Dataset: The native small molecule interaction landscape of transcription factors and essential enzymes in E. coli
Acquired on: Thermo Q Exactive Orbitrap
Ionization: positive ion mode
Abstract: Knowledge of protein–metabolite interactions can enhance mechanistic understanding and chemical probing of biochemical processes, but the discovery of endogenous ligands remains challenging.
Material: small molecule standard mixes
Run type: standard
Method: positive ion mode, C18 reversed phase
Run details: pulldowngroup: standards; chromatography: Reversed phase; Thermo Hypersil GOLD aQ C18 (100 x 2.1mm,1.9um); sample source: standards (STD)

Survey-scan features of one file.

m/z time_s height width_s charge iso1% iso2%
600.909 224 6.5e4 4 - - -
162.091 224 6.2e4 6 - - -
472.988 224 6.1e4 6 - - -
334.107 224 5.9e4 11 - - -
269.047 224 5.5e4 5 - - -
377.949 224 5.4e4 7 - - -
161.083 224 5.3e4 4 - - -
223.075 224 5.3e4 5 - - -
173.083 224 5.0e4 6 - - -
522.100 224 4.5e4 4 - - -
305.157 224 4.1e4 52 - - -
207.113 224 4.0e4 7 - - -
211.097 224 3.9e4 26 - - -
207.011 224 3.9e4 7 - - -
425.827 224 3.7e4 25 - - -
367.062 224 3.6e4 6 - - -
276.910 224 2.8e4 13 - - -
267.080 225 2.3e5 6 1 14 26
589.233 225 1.8e5 6 1 38 -
508.186 225 1.1e5 5 - - -
281.052 225 1.1e5 5 - - -
160.076 225 1.0e5 9 - - -
213.099 225 8.4e4 5 - - -
507.122 225 8.3e4 6 - - -
235.096 225 8.1e4 8 - - -
268.013 225 7.7e4 5 - - -
331.078 225 7.1e4 6 - - -
372.922 225 5.6e4 8 - - -
328.043 225 4.2e4 6 - - -
243.159 225 3.3e4 18 - - -
282.055 226 3.1e5 5 - - -
341.104 226 3.0e5 4 - - -
338.096 226 3.0e5 4 - - -
359.123 226 2.9e5 9 1 19 -
264.018 226 2.5e5 6 - - -
267.054 226 2.2e5 6 - - -
369.154 226 2.2e5 4 - - -
221.026 226 2.2e5 5 - - -
405.075 226 2.1e5 4 - - -
375.038 226 2.0e5 6 - - -
461.108 226 1.8e5 4 - - -
223.026 226 1.8e5 7 - - -
299.062 226 1.7e5 5 1 33 -
206.039 226 1.6e5 5 - - -
414.113 226 1.5e5 5 - - -
233.066 226 1.5e5 6 - - -
255.107 226 1.4e5 6 - - -
235.025 226 1.3e5 8 - - -
209.055 226 1.3e5 5 - - -
490.999 226 1.3e5 4 - - -
359.065 226 1.3e5 5 - - -
313.118 226 1.3e5 6 - - -
601.095 226 1.3e5 4 - - -
417.184 226 1.2e5 4 - - -
317.063 226 1.2e5 7 - - -
239.059 226 1.2e5 7 - - -
296.071 226 1.2e5 5 - - -
269.011 226 1.2e5 7 - - -
269.123 226 1.1e5 5 - - -
195.031 226 1.0e5 5 - - -
558.064 226 1.0e5 7 - - -
421.131 226 8.9e4 7 - - -
305.086 226 8.1e4 5 - - -
216.023 226 7.9e4 4 - - -
225.022 226 7.7e4 7 - - -
175.020 226 7.4e4 5 - - -
442.142 226 7.4e4 4 - - -
184.064 226 7.1e4 4 - - -
264.102 226 6.7e4 7 - - -
371.143 226 6.5e4 5 - - -
241.016 226 6.3e4 9 - - -
467.046 226 6.2e4 5 - - -
252.991 226 6.2e4 6 - - -
389.152 226 6.0e4 6 - - -
320.294 226 5.7e4 7 - - -
412.998 226 5.3e4 6 - - -
283.085 226 5.1e4 6 - - -
273.107 226 5.0e4 5 - - -
335.073 226 4.7e4 5 - - -
299.106 226 4.4e4 4 - - -
421.170 226 4.4e4 12 - - -
392.975 226 4.2e4 6 - - -
535.238 226 4.0e4 6 - - -
440.995 226 4.0e4 4 - - -
318.076 226 3.9e4 10 - - -
307.172 226 3.9e4 4 - - -
236.107 226 3.7e4 7 - - -
205.071 226 3.4e4 8 - - -
193.016 226 3.3e4 6 - - -
376.941 226 3.0e4 4 - - -
215.089 226 2.6e4 21 - - -
329.050 227 1.3e5 5 - - -
259.118 227 1.2e5 17 - - -
209.047 227 9.9e4 5 - - -
431.145 227 7.5e4 4 - - -
257.070 227 6.7e4 4 - - -
247.005 227 6.3e4 5 - - -
391.117 227 5.9e4 11 - - -
332.058 227 5.7e4 4 - - -
460.100 227 5.6e4 6 - - -
